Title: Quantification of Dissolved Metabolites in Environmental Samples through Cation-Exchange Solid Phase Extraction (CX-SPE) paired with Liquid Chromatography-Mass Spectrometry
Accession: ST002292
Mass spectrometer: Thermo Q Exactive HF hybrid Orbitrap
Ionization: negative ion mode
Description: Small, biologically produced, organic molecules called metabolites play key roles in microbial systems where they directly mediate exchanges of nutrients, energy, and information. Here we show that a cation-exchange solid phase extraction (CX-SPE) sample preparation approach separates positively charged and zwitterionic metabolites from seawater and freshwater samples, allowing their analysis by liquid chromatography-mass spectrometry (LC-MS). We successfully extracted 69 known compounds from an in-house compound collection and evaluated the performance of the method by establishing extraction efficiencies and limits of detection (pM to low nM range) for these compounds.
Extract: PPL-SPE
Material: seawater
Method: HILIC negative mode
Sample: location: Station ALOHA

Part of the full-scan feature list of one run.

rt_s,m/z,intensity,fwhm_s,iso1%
135,209.082,1.5e5,6,-
135,83.049,1.5e5,5,-
135,369.157,1.5e5,8,-
135,294.099,1.5e5,7,-
135,311.126,1.5e5,3,-
135,299.078,1.5e5,8,-
135,285.135,1.5e5,19,-
135,309.146,1.5e5,9,-
135,335.126,1.5e5,7,-
135,203.129,1.5e5,8,-
135,407.172,1.5e5,6,-
135,363.110,1.5e5,8,-
135,170.082,1.5e5,4,-
135,245.103,1.4e5,8,-
135,311.078,1.4e5,6,-
135,265.109,1.4e5,8,-
135,296.115,1.4e5,7,-
135,282.099,1.4e5,8,-
135,397.151,1.4e5,7,-
135,224.093,1.4e5,10,-
135,291.136,1.4e5,8,-
135,266.104,1.4e5,6,-
135,231.051,1.4e5,7,-
135,268.083,1.4e5,5,-
135,423.167,1.4e5,8,-
135,265.120,1.3e5,6,-
135,367.177,1.3e5,8,-
135,337.105,1.3e5,6,-
135,277.120,1.3e5,8,-
135,324.109,1.3e5,8,-
135,301.130,1.3e5,13,-
135,237.077,1.3e5,8,-
135,203.093,1.3e5,6,-
135,279.136,1.3e5,8,-
135,233.103,1.3e5,5,-
135,252.088,1.3e5,8,-
135,123.044,1.3e5,13,-
135,383.172,1.3e5,8,-
135,126.055,1.3e5,8,-
135,239.056,1.3e5,11,-
135,269.140,1.3e5,13,-
135,393.120,1.3e5,15,-
135,279.088,1.2e5,8,-
135,351.121,1.2e5,4,-
135,309.110,1.2e5,9,-
135,355.104,1.2e5,7,-
135,343.141,1.2e5,7,-
135,339.121,1.2e5,6,-
135,295.094,1.2e5,5,-
135,280.120,1.2e5,7,-
135,109.029,1.2e5,11,-
135,240.088,1.2e5,9,-
135,182.046,1.2e5,18,-
135,197.045,1.2e5,8,-
135,226.072,1.2e5,7,-
135,280.083,1.2e5,8,-
135,421.151,1.1e5,9,-
135,139.039,1.1e5,8,-
135,151.076,1.1e5,38,-
135,228.089,1.1e5,9,-
135,301.094,1.1e5,14,-
135,247.119,1.1e5,5,-
135,201.040,1.1e5,8,-
135,322.130,1.1e5,9,-
135,297.110,1.1e5,4,-
135,259.119,1.1e5,9,-
135,291.100,1.1e5,9,-
135,253.120,1.1e5,8,-
135,322.094,1.1e5,8,-
135,181.050,1.1e5,8,-
135,407.135,1.1e5,25,-
135,353.089,1.1e5,12,-
135,99.044,1.1e5,8,-
135,289.130,1.1e5,11,-
135,107.049,1.1e5,16,-
135,189.113,1.1e5,8,-
135,310.094,1.1e5,8,-
135,279.099,1.0e5,8,-
135,254.104,1.0e5,10,-
135,298.094,1.0e5,6,-
135,292.120,1.0e5,3,-
135,385.152,1.0e5,8,-
135,437.183,1.0e5,8,-
135,200.057,1.0e5,5,-
135,270.099,9.8e4,7,-
135,273.135,9.7e4,9,-
135,243.052,9.7e4,8,-
135,411.167,9.5e4,11,-
135,239.105,9.4e4,23,-
135,278.104,9.4e4,6,-
135,168.066,9.3e4,6,-
135,409.188,9.2e4,12,-
135,141.019,9.2e4,11,-
135,156.066,9.1e4,27,-
135,242.068,9.1e4,8,-
135,111.008,9.1e4,10,-
135,419.172,8.9e4,13,-
135,357.120,8.9e4,10,-
135,275.104,8.9e4,10,-
135,319.131,8.9e4,11,-
135,325.166,8.9e4,7,-
135,268.120,8.7e4,9,-
135,285.062,8.7e4,8,-
135,287.078,8.7e4,6,-
135,269.115,8.7e4,10,-
135,255.052,8.7e4,19,-
135,341.089,8.6e4,17,-
135,435.167,8.6e4,15,-
135,421.188,8.5e4,18,-
135,371.136,8.3e4,13,-
135,303.109,8.2e4,14,-
135,323.078,8.2e4,44,-
135,349.105,8.0e4,5,-
135,315.146,7.9e4,8,-
135,325.141,7.9e4,6,-
135,124.040,7.9e4,13,-
135,164.035,7.9e4,14,-
135,425.183,7.6e4,8,-
135,336.109,7.6e4,9,-
135,99.008,7.4e4,20,-
135,263.104,7.4e4,16,-
135,284.115,7.1e4,8,-
135,267.100,6.9e4,9,-
135,449.183,6.9e4,11,-
135,411.130,6.8e4,8,-
135,207.066,6.7e4,11,-
136,117.055,2.5e5,5,-
138,143.034,1.3e5,33,-
138,227.104,8.4e4,10,-
138,170.101,6.9e4,28,-
139,61.017,2.2e5,20,-
139,310.130,8.1e4,20,-
140,79.956,2.1e5,71,-
140,61.009,3.9e4,5,-
141,61.998,6.8e4,22,-
141,134.894,5.5e4,21,-
141,296.841,4.3e4,9,-
141,254.889,4.2e4,8,-
141,244.084,3.8e4,11,-
141,103.039,3.7e4,6,-
142,61.002,1.7e5,5,-
142,167.053,1.0e5,29,-
142,61.027,5.4e4,10,-
143,227.478,3.8e4,7,-
144,162.067,1.7e5,5,-
144,121.040,1.3e5,5,-
144,298.839,7.3e4,12,-
144,210.004,4.5e4,8,-
145,236.906,2.8e5,14,-
145,221.155,3.8e4,11,-
145,109.051,3.7e4,8,-
146,145.086,1.8e5,11,-
146,166.014,4.5e4,10,-
146,212.017,4.4e4,16,-
146,300.837,4.2e4,8,-
147,420.171,6.1e4,43,-
147,159.030,4.0e4,23,-
148,61.018,9.8e4,16,-
148,281.249,4.2e4,15,-
150,227.481,3.9e4,7,-
152,188.919,1.2e5,16,-
152,167.053,1.1e5,14,-
152,190.917,1.1e5,18,-
152,144.975,4.0e4,15,-
152,126.055,3.7e4,8,-
153,137.071,4.1e4,30,-
155,72.008,8.0e4,46,-
155,115.029,7.9e4,16,-
155,223.074,5.1e4,7,-
155,227.476,4.3e4,10,-
155,140.985,3.9e4,12,-
155,252.101,3.8e4,6,-
156,93.018,5.5e4,9,-
156,144.969,5.2e4,20,-
156,109.941,4.9e4,37,-
156,148.112,4.7e4,7,-
156,198.954,4.3e4,17,-
157,123.067,1.5e5,5,-
157,174.078,1.4e5,8,-
157,210.078,1.2e5,8,-
157,154.998,1.1e5,8,-
157,156.056,1.0e5,7,-
157,227.105,8.3e4,9,-
157,135.030,7.9e4,20,-
157,158.072,7.5e4,9,-
157,199.073,7.0e4,11,-
157,211.074,6.4e4,17,-
157,147.031,6.2e4,9,-
157,251.105,6.2e4,16,-
157,169.051,5.9e4,7,-
157,218.068,5.9e4,20,-
157,201.089,5.6e4,30,-
157,170.046,5.4e4,16,-
157,146.054,5.3e4,17,-
157,267.100,5.2e4,21,-
157,181.051,5.1e4,10,-
157,149.083,4.5e4,10,-
157,164.057,4.4e4,12,-
157,176.057,4.3e4,14,-
157,94.962,4.2e4,51,-
